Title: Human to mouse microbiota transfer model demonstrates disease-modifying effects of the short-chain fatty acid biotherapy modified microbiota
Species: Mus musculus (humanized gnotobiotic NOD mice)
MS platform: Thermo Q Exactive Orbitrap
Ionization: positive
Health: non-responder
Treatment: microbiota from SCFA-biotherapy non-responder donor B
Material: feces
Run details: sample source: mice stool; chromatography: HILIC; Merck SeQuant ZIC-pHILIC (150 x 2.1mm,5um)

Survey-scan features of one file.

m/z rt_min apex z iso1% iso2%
336.1563 8.50 5.1e6 - - -
131.0706 8.50 1.5e6 - - -
319.1502 8.50 1.2e6 - - -
292.1178 8.51 4.2e6 - - -
238.0828 8.51 4.2e6 - - -
184.0974 8.53 6.3e6 - - -
154.0867 8.53 1.7e6 - - -
253.0905 8.53 1.3e6 - - -
256.0818 8.54 3.8e6 - - -
310.0900 8.54 3.2e6 - - -
166.0867 8.54 2.3e6 - - -
367.1608 8.54 1.3e6 - - -
371.1809 8.54 1.2e6 - - -
167.0708 8.54 1.2e6 - - -
402.1764 8.54 1.1e6 - - -
250.0946 8.56 3.6e6 - - -
356.1332 8.56 2.7e6 - - -
256.0648 8.56 1.8e6 - - -
332.1706 8.56 1.5e6 - - -
397.1723 8.56 1.4e6 - - -
193.0921 8.56 1.2e6 - - -
366.1544 8.57 3.0e6 - - -
280.1405 8.57 2.4e6 - - -
166.0503 8.57 2.2e6 - - -
157.0864 8.57 2.2e6 - - -
129.0549 8.57 2.1e6 - - -
261.1646 8.57 1.6e6 - - -
399.1883 8.57 1.2e6 - - -
453.1917 8.57 1.1e6 - - -
453.2350 8.57 1.1e6 - - -
231.1342 8.59 4.2e6 - - -
222.0880 8.59 4.1e6 - - -
268.1296 8.59 3.4e6 - - -
98.0601 8.59 2.0e6 - - -
359.1609 8.59 1.1e6 - - -
214.1193 8.60 6.1e6 - - -
237.1238 8.60 2.2e6 - - -
290.1368 8.60 1.6e6 - - -
308.1616 8.60 1.4e6 - - -
191.0540 8.60 1.4e6 - - -
352.1605 8.60 1.3e6 - - -
153.0663 8.60 1.2e6 - - -
233.1137 8.60 1.2e6 - - -
415.1742 8.60 1.1e6 - - -
334.1500 8.62 2.5e6 - - -
358.1090 8.62 1.9e6 - - -
323.1241 8.62 1.5e6 - - -
116.0793 8.62 1.4e6 - - -
241.1021 8.63 1.6e6 - - -
255.0975 8.63 1.4e6 - - -
170.0927 8.65 3.8e6 - - -
315.1710 8.65 2.5e6 - - -
218.0489 8.65 2.4e6 - - -
289.1183 8.65 2.2e6 - - -
335.1239 8.65 1.9e6 - - -
338.1833 8.65 1.6e6 - - -
288.1810 8.65 1.5e6 - - -
341.2633 8.65 1.4e6 - - -
191.0822 8.65 1.4e6 - - -
258.0973 8.66 2.9e6 - - -
305.1248 8.66 1.3e6 - - -
118.0865 8.66 1.3e6 - - -
320.1333 8.68 4.0e6 - - -
429.1659 8.68 1.3e6 - - -
238.1288 8.69 1.4e6 - - -
373.2816 8.71 1.5e6 - - -
365.1362 8.71 1.3e6 - - -
197.1292 8.71 1.3e6 - - -
289.0926 8.72 6.2e6 - - -
337.1534 8.72 2.8e6 - - -
203.0923 8.72 2.6e6 - - -
164.0923 8.72 2.6e6 - - -
216.0983 8.72 2.3e6 - - -
185.0815 8.72 1.7e6 - - -
202.0716 8.72 1.5e6 - - -
207.0659 8.72 1.3e6 - - -
333.1448 8.72 1.3e6 - - -
201.0959 8.74 1.7e6 - - -
216.0695 8.74 1.7e6 - - -
251.1144 8.74 1.6e6 - - -
280.1550 8.74 1.5e6 - - -
205.1271 8.74 1.5e6 - - -
503.2798 8.74 1.4e6 - - -
367.1066 8.74 1.4e6 - - -
364.1602 8.74 1.3e6 - - -
202.1081 8.75 5.3e6 - - -
362.1824 8.75 2.5e6 - - -
184.0611 8.75 2.5e6 - - -
252.0984 8.75 2.3e6 - - -
103.0504 8.75 1.4e6 - - -
329.1832 8.75 1.3e6 - - -
335.1604 8.75 1.1e6 - - -
188.0383 8.77 3.8e6 - - -
197.0651 8.77 2.3e6 - - -
268.1045 8.77 1.9e6 - - -
255.1070 8.77 1.5e6 - - -
322.1276 8.77 1.4e6 - - -
173.1008 8.77 1.3e6 - - -
344.1986 8.77 1.2e6 - - -
217.0823 8.77 1.1e6 - - -
382.1136 8.78 2.6e6 - - -
448.2181 8.78 1.9e6 - - -
123.0443 8.78 1.7e6 - - -
407.1923 8.78 1.5e6 - - -
203.0558 8.78 1.4e6 - - -
196.1081 8.78 1.3e6 - - -
987.4821 8.78 1.2e6 - - -
262.0936 8.78 1.2e6 - - -
283.0797 8.80 1.9e6 - - -
347.1936 8.80 1.3e6 - - -
329.0850 8.80 1.2e6 - - -
486.1973 8.80 1.2e6 - - -
281.0773 8.81 2.7e6 - - -
378.2134 8.81 2.2e6 - - -
317.1348 8.81 2.0e6 - - -
435.2359 8.81 1.9e6 - - -
278.1251 8.83 6.1e6 - - -
280.1291 8.83 5.7e6 - - -
284.1493 8.83 5.1e6 - - -
223.1196 8.83 4.2e6 - - -
230.1132 8.83 1.4e6 - - -
397.1624 8.83 1.3e6 - - -
455.1167 8.84 5.2e6 - - -
126.0917 8.84 1.3e6 - - -
225.1239 8.86 4.7e6 - - -
215.1395 8.86 4.2e6 - - -
210.0976 8.86 3.9e6 - - -
324.1589 8.86 2.8e6 - - -
224.1125 8.86 2.1e6 - - -
197.0819 8.86 1.2e6 - - -
126.0552 8.87 5.4e6 - - -
433.2004 8.87 1.4e6 - - -
204.0444 8.87 1.4e6 - - -
288.1239 8.87 1.4e6 - - -
415.1732 8.87 1.3e6 - - -
224.1287 8.89 2.9e6 - - -
307.1032 8.89 2.3e6 - - -
211.1081 8.89 2.2e6 - - -
361.1626 8.89 1.9e6 - - -
228.1432 8.89 1.2e6 - - -
204.0873 8.90 4.6e6 - - -
167.0457 8.90 2.3e6 - - -
465.2717 8.90 2.1e6 - - -
203.1032 8.92 1.9e6 - - -
142.0867 8.92 1.3e6 - - -
279.0957 8.92 1.1e6 - - -
208.0974 8.93 3.8e6 - - -
301.1392 8.95 3.0e6 - - -
166.1079 8.95 2.0e6 - - -
149.0813 8.95 1.4e6 - - -
423.1762 8.95 1.3e6 - - -
318.0986 8.95 1.3e6 - - -
238.0940 8.96 2.3e6 - - -
197.1031 8.96 2.3e6 - - -
308.1131 8.96 2.1e6 - - -
331.1288 8.96 1.8e6 - - -
286.1644 8.96 1.4e6 - - -
284.1257 8.98 4.4e6 - - -
432.1982 8.98 3.9e6 - - -
330.1185 8.98 2.4e6 - - -
417.1880 8.98 1.5e6 - - -
385.1780 8.98 1.3e6 - - -
247.1159 8.98 1.2e6 - - -
229.1436 8.98 1.2e6 - - -
130.1594 8.99 5.7e6 - - -
176.1287 8.99 4.0e6 - - -
260.0925 8.99 2.9e6 - - -
343.1516 8.99 2.5e6 - - -
304.0820 8.99 1.3e6 - - -
360.1291 9.01 1.7e6 - - -
333.1439 9.01 1.5e6 - - -
255.1456 9.03 1.5e6 - - -
291.1556 9.03 1.4e6 - - -
244.0489 9.03 1.3e6 - - -
311.1463 9.03 1.3e6 - - -
312.1443 9.04 3.7e6 - - -
357.1818 9.04 1.6e6 - - -
382.2090 9.04 1.3e6 - - -
240.1346 9.04 1.2e6 - - -
348.1653 9.04 1.1e6 - - -
306.1921 9.06 2.3e6 - - -
362.1443 9.06 2.0e6 - - -
399.1781 9.06 2.0e6 - - -
437.1928 9.06 1.2e6 - - -
210.0879 9.07 4.5e6 - - -
234.0773 9.07 3.5e6 - - -
231.1144 9.07 2.4e6 - - -
289.1649 9.07 2.2e6 - - -
255.0979 9.07 1.8e6 - - -
311.1242 9.07 1.4e6 - - -
199.0608 9.07 1.3e6 - - -
291.1275 9.09 2.3e6 - - -
336.1925 9.09 1.5e6 - - -
99.0555 9.10 2.1e6 - - -
351.1554 9.10 2.0e6 - - -
358.1627 9.10 1.7e6 - - -
308.1973 9.12 5.2e6 1 19 -
332.1596 9.12 3.0e6 - - -
239.1396 9.12 3.0e6 - - -
424.1827 9.12 2.5e6 - - -
253.1553 9.12 2.5e6 - - -
662.3367 9.12 1.6e6 - - -
114.0552 9.12 1.6e6 - - -
117.0548 9.12 1.3e6 - - -
281.1255 9.12 1.2e6 - - -
234.1342 9.13 5.4e6 - - -
186.1243 9.13 1.9e6 - - -
333.1651 9.13 1.4e6 - - -
126.0665 9.13 1.2e6 - - -
124.0396 9.13 1.2e6 - - -
209.1179 9.13 1.1e6 - - -
296.1619 9.15 2.4e6 - - -
229.0712 9.15 1.4e6 - - -
209.0678 9.15 1.1e6 - - -
231.0518 9.16 1.8e6 - - -
364.1591 9.16 1.2e6 - - -
284.1110 9.18 3.6e6 - - -
300.1432 9.18 3.5e6 - - -
338.1230 9.18 3.0e6 - - -
159.0769 9.18 2.1e6 - - -
380.1551 9.18 1.3e6 - - -
175.0800 9.19 1.5e6 - - -
304.1026 9.19 1.5e6 - - -
334.1294 9.19 1.4e6 - - -
293.1864 9.21 1.4e6 - - -
287.0763 9.21 1.2e6 - - -
373.2338 9.22 5.8e6 - - -
556.1664 9.22 3.5e6 1 24 -
382.1498 9.22 1.5e6 - - -
233.0595 9.22 1.2e6 - - -
296.1132 9.24 6.0e6 - - -
140.0709 9.24 4.2e6 - - -
349.1399 9.24 2.8e6 - - -
150.1129 9.24 1.7e6 - - -
836.3936 9.24 1.7e6 2 59 -
180.0661 9.24 1.4e6 - - -
320.1979 9.24 1.4e6 - - -
208.0834 9.24 1.3e6 - - -
254.1392 9.25 4.0e6 - - -
316.1379 9.25 3.3e6 - - -
220.1085 9.25 1.9e6 - - -
216.0697 9.25 1.9e6 - - -
99.0442 9.25 1.4e6 - - -
329.0849 9.25 1.3e6 - - -
330.1830 9.25 1.2e6 - - -
235.1083 9.25 1.2e6 - - -
231.0857 9.27 4.2e6 - - -
257.1500 9.27 2.6e6 - - -
286.1074 9.27 2.4e6 - - -
270.1175 9.27 2.0e6 - - -
338.1720 9.27 1.8e6 - - -
263.1028 9.27 1.5e6 - - -
218.1393 9.27 1.5e6 - - -
283.1417 9.27 1.2e6 - - -
282.1204 9.28 3.7e6 - - -
344.1333 9.28 2.6e6 - - -
386.1444 9.28 1.9e6 - - -
374.2373 9.28 1.4e6 - - -
212.1288 9.28 1.3e6 - - -
286.1424 9.30 4.2e6 - - -
172.1085 9.30 2.7e6 - - -
226.1289 9.30 1.9e6 - - -
313.1526 9.30 1.9e6 - - -
225.0873 9.30 1.7e6 - - -
218.0929 9.30 1.5e6 - - -
406.2089 9.30 1.3e6 - - -
215.0494 9.30 1.2e6 - - -
138.0435 9.30 1.1e6 - - -
276.1594 9.31 2.7e6 - - -
198.1131 9.31 1.4e6 - - -
463.1796 9.31 1.3e6 - - -
618.1930 9.31 1.2e6 - - -
366.2138 9.31 1.2e6 - - -
365.1353 9.31 1.2e6 - - -
154.0866 9.33 4.0e6 - - -
329.1834 9.33 2.1e6 - - -
293.1119 9.33 2.1e6 - - -
158.1180 9.33 1.8e6 - - -
354.1184 9.33 1.6e6 - - -
209.0676 9.33 1.4e6 - - -
409.1728 9.34 6.2e6 1 20 12
269.1499 9.34 2.5e6 - - -
835.8922 9.34 1.6e6 - - -
358.1491 9.34 1.4e6 - - -
247.1162 9.34 1.3e6 - - -
333.1430 9.34 1.2e6 - - -
275.0756 9.36 2.7e6 - - -
252.1086 9.36 2.5e6 - - -
354.2024 9.36 2.1e6 - - -
183.0657 9.36 1.1e6 - - -
144.0659 9.37 5.1e6 - - -
306.1192 9.37 4.8e6 - - -
617.1908 9.37 3.9e6 - - -
110.0603 9.37 1.8e6 - - -
175.1083 9.37 1.5e6 - - -
153.0550 9.37 1.3e6 - - -
174.0225 9.39 2.7e6 - - -
269.0978 9.39 2.3e6 - - -
367.1500 9.39 1.7e6 - - -
327.1684 9.39 1.5e6 - - -
254.1139 9.39 1.5e6 - - -
321.1573 9.39 1.4e6 - - -
380.1770 9.39 1.4e6 - - -
158.0817 9.40 5.3e6 - - -
111.0441 9.40 3.5e6 - - -
162.0766 9.40 2.9e6 - - -
227.1282 9.40 2.0e6 - - -
196.0836 9.40 1.4e6 - - -
262.1655 9.42 4.7e6 - - -
332.1338 9.42 3.3e6 - - -
179.0821 9.42 1.7e6 - - -
303.1347 9.42 1.6e6 - - -
187.0719 9.42 1.4e6 - - -
665.8256 9.42 1.3e6 - - -
241.1550 9.42 1.2e6 - - -
215.0679 9.43 2.9e6 - - -
334.0929 9.43 2.7e6 - - -
265.1186 9.43 2.5e6 - - -
267.1207 9.43 1.8e6 - - -
406.1820 9.43 1.7e6 - - -
285.0835 9.43 1.5e6 - - -
621.1430 9.43 1.2e6 - - -
356.1484 9.43 1.2e6 - - -
313.0901 9.45 2.8e6 - - -
295.1042 9.45 1.9e6 - - -
183.0851 9.45 1.6e6 - - -
188.0382 9.45 1.4e6 - - -
225.1238 9.46 3.2e6 - - -
186.1130 9.46 2.0e6 - - -
347.1576 9.46 1.9e6 - - -
278.1028 9.46 1.8e6 - - -
315.1271 9.46 1.2e6 - - -
243.0976 9.46 1.2e6 - - -
141.1138 9.46 1.1e6 - - -
400.1596 9.48 2.9e6 - - -
396.1909 9.48 1.2e6 - - -
324.1447 9.49 6.3e6 - - -
152.0710 9.49 4.7e6 - - -
224.1036 9.49 3.1e6 - - -
288.1252 9.49 2.2e6 - - -
394.1622 9.49 2.1e6 - - -
364.1392 9.49 1.8e6 - - -
437.1902 9.49 1.2e6 - - -
123.0556 9.49 1.1e6 - - -
272.1261 9.51 2.4e6 - - -
244.0814 9.51 2.0e6 - - -
112.0395 9.53 3.0e6 - - -
254.1244 9.53 2.8e6 - - -
352.1395 9.53 2.3e6 - - -
169.0501 9.53 1.5e6 - - -
233.1138 9.53 1.3e6 - - -
229.1552 9.54 5.1e6 - - -
245.1500 9.54 2.9e6 - - -
345.1654 9.54 2.3e6 - - -
212.1043 9.54 2.1e6 - - -
364.1600 9.54 1.7e6 - - -
277.1397 9.54 1.6e6 - - -
385.1727 9.54 1.4e6 - - -
328.1019 9.54 1.1e6 - - -
264.1106 9.56 3.3e6 - - -
247.0819 9.56 2.4e6 - - -
217.1081 9.56 2.3e6 - - -
415.1810 9.56 1.4e6 - - -
373.1610 9.56 1.3e6 - - -
172.0609 9.56 1.3e6 - - -
383.1463 9.56 1.3e6 - - -
371.1449 9.57 2.2e6 - - -
233.0663 9.57 2.2e6 - - -
192.1238 9.57 1.3e6 - - -
201.1239 9.57 1.1e6 - - -
390.1880 9.59 2.0e6 - - -
249.0865 9.59 1.5e6 - - -
205.1189 9.60 4.3e6 - - -
201.0876 9.60 2.8e6 - - -
175.0800 9.60 1.8e6 - - -
374.2063 9.60 1.5e6 - - -
322.1497 9.60 1.3e6 - - -
250.0941 9.60 1.2e6 - - -
294.1803 9.62 3.3e6 - - -
310.1508 9.62 2.8e6 - - -
481.3030 9.62 2.0e6 1 41 -
404.1551 9.62 1.9e6 - - -
231.1344 9.62 1.8e6 - - -
282.1545 9.62 1.5e6 - - -
275.1128 9.62 1.3e6 - - -
401.1632 9.62 1.2e6 - - -
228.0865 9.63 5.6e6 - - -
309.1448 9.63 4.2e6 - - -
436.1838 9.65 3.5e6 - - -
141.0662 9.65 3.4e6 - - -
329.1343 9.65 2.2e6 - - -
355.1867 9.65 1.6e6 - - -
241.0824 9.65 1.3e6 - - -
246.1454 9.66 5.2e6 - - -
291.1280 9.66 1.8e6 - - -
205.0710 9.66 1.6e6 - - -
317.1350 9.66 1.4e6 - - -
278.0648 9.66 1.4e6 - - -
166.0504 9.66 1.4e6 - - -
228.1236 9.68 2.2e6 - - -
